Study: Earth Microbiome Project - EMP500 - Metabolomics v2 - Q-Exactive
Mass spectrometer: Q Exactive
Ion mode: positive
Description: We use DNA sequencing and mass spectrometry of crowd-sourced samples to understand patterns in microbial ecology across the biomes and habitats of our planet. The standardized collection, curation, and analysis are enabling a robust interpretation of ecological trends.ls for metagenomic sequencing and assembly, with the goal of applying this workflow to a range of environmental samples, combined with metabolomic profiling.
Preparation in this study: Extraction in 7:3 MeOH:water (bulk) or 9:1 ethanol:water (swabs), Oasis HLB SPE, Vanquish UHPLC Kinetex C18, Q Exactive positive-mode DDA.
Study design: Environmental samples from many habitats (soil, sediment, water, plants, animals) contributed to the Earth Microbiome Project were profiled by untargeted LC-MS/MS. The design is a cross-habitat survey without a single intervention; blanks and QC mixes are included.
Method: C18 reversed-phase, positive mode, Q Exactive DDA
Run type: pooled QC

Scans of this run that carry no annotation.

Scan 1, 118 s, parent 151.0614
151.061:100  68.952:8  128.019:6  100.024:6  109.991:5  91.866:5

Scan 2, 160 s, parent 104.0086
58.066:100  97.008:13  78.997:2

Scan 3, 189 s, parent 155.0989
113.964:100  131.974:58  72.937:57  90.948:30  108.958:8  109.101:1

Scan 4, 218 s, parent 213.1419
213.142:100  145.043:37  195.131:24  129.048:23  197.110:10  179.100:9  131.027:7  67.093:2

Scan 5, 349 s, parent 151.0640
151.065:100  107.039:35  105.033:25  106.037:19  95.049:2  96.052:1  97.056:1

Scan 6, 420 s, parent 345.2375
345.237:100  327.086:14  233.081:6  303.086:6  261.075:5  330.074:3  219.065:2  285.076:2  77.917:1

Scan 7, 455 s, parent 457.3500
457.349:100  115.036:25  353.131:9  406.805:8  290.774:7

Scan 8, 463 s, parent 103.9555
58.066:100  62.929:16

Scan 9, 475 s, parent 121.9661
79.018:100  88.023:54  121.966:35  62.929:27  56.965:24  70.013:12  71.941:5  79.055:4  72.937:3

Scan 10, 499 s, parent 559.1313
559.130:100  149.178:30  88.013:22  50.935:19

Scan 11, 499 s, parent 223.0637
223.064:100  103.039:26  136.971:26  57.898:23

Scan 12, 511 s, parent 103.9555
58.066:100  62.929:33  60.081:2

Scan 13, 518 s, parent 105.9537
64.928:100  65.026:11  66.034:5  87.036:4

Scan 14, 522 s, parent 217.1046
80.948:100  217.104:44  90.976:29  137.064:4

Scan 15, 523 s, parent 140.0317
74.097:100  116.972:48  114.089:10  57.935:5  98.984:4  130.099:3  85.088:3  72.937:3  80.102:3

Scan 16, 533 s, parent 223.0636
223.063:100  174.139:41  95.087:34  71.021:30

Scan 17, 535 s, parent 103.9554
58.066:100  62.929:39  60.081:1

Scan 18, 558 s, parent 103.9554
58.066:100  62.929:30  100.077:1  69.902:1  52.918:1

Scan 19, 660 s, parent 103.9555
62.929:100  58.066:39  52.046:3  54.950:3

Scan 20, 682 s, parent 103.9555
62.929:100  58.066:52  60.081:3

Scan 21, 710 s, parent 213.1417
213.142:100  145.043:43  195.131:24  129.048:16  197.109:10  131.027:9  84.009:3

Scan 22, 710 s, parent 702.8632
226.951:100  158.964:61  90.977:51  362.925:11  294.938:2  533.783:2  144.034:2

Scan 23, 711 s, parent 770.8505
226.952:100  158.964:62  90.977:43  362.926:16  234.895:7  397.841:6  91.984:5  355.164:5  71.973:4

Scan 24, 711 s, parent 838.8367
226.951:100  90.977:37  158.964:36  362.927:17  430.917:8  717.966:8  320.399:6  207.103:6  71.987:6  93.950:5

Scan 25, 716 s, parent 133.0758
89.002:100  98.007:58  117.959:22  90.001:16  99.006:10  64.928:8  133.076:7  123.964:6  101.011:6  118.967:5  119.957:4  107.012:4  63.928:4  122.964:4  92.900:4  79.997:2  92.904:2  115.964:2  112.018:2  74.938:2  116.972:2  91.903:1  62.929:1  51.940:1  118.960:1  90.903:1

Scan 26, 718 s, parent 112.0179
89.002:100  70.942:64  98.007:52  88.952:35  88.004:11  106.963:8  97.009:6  71.940:5  79.997:2  107.012:2  59.931:2  57.935:1

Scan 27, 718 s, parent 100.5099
59.931:100  57.935:34  72.937:32  89.002:30  90.948:20  75.945:19  98.007:15  93.956:14  58.943:11  59.061:6  57.070:4  98.961:3  58.066:3  88.004:2  74.936:2  55.055:1  97.009:1  84.946:1  72.081:1  55.935:1  77.941:1  92.946:1  56.943:1

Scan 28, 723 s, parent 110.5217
87.004:100  77.999:15  88.004:11  72.937:6  96.009:6  90.948:4  97.009:4  108.958:2

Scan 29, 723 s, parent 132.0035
72.937:100  122.019:78  113.964:62  90.948:55  88.004:53  99.003:41  90.903:40  62.929:35  121.966:33  97.009:30  89.002:21  108.958:14  98.007:13  115.964:11  73.029:5  108.914:5  117.959:4  104.009:3  80.993:3  100.024:3  126.924:3  103.956:3  106.015:2  78.997:2  132.003:2  60.081:2  116.972:1  100.014:1

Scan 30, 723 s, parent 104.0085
97.007:100  58.066:53  62.929:33  78.997:15  99.003:6  60.987:5

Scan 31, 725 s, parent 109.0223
67.935:100  87.004:67  86.006:62  72.937:10  77.999:8  95.012:7  96.009:7  90.948:6  77.001:6  68.943:5  85.945:5  103.956:3  51.940:2  68.935:2  70.942:2  88.952:2  74.998:1

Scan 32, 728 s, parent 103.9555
97.008:100  58.066:57  62.929:17  78.997:15  99.003:6  60.987:6

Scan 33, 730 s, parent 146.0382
122.019:100  123.023:79  123.964:55  124.015:29  122.970:27  121.966:22  97.008:21  118.967:13  64.928:11  62.929:9  105.954:8  102.989:6  90.948:5  142.026:4  78.997:4  111.994:4  55.935:4  77.941:4  82.970:3

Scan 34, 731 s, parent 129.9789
87.004:100  113.964:30  97.007:20  88.952:12  96.009:11  77.999:10  70.942:8  120.023:6  111.968:5  86.006:5  125.961:4  106.963:3  84.044:3  129.979:3  107.950:3  118.967:2  78.997:2  71.930:2  124.973:2  72.937:2  89.940:2  84.081:1  60.958:1  61.928:1

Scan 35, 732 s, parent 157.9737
125.002:100  106.992:44  97.007:38  78.997:8  134.972:7  111.968:5  116.961:3  148.018:3  115.964:3  143.013:3  74.938:2  129.979:2  75.935:2  74.097:2

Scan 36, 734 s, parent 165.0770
165.077:100  142.967:63  141.978:22  113.963:17  142.025:17  131.974:13  114.966:13  72.937:13  142.977:9  115.964:9  90.947:7  84.959:6  83.930:6

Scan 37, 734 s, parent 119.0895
119.090:100  59.931:23  97.008:9  78.931:6  60.077:6  90.948:5  77.933:5  100.957:4  59.073:4  59.069:4  76.933:3  96.941:3  72.937:2

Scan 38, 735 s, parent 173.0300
150.014:100  122.019:65  149.940:18  132.004:15  99.003:15  131.974:8  149.985:5  148.977:5  131.930:5  97.008:4  90.904:4  89.940:2  66.984:2  62.949:2

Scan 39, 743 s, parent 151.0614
151.062:100  68.943:16  68.952:13  130.966:12  148.977:10  128.019:8  106.976:6  135.875:6  62.934:4
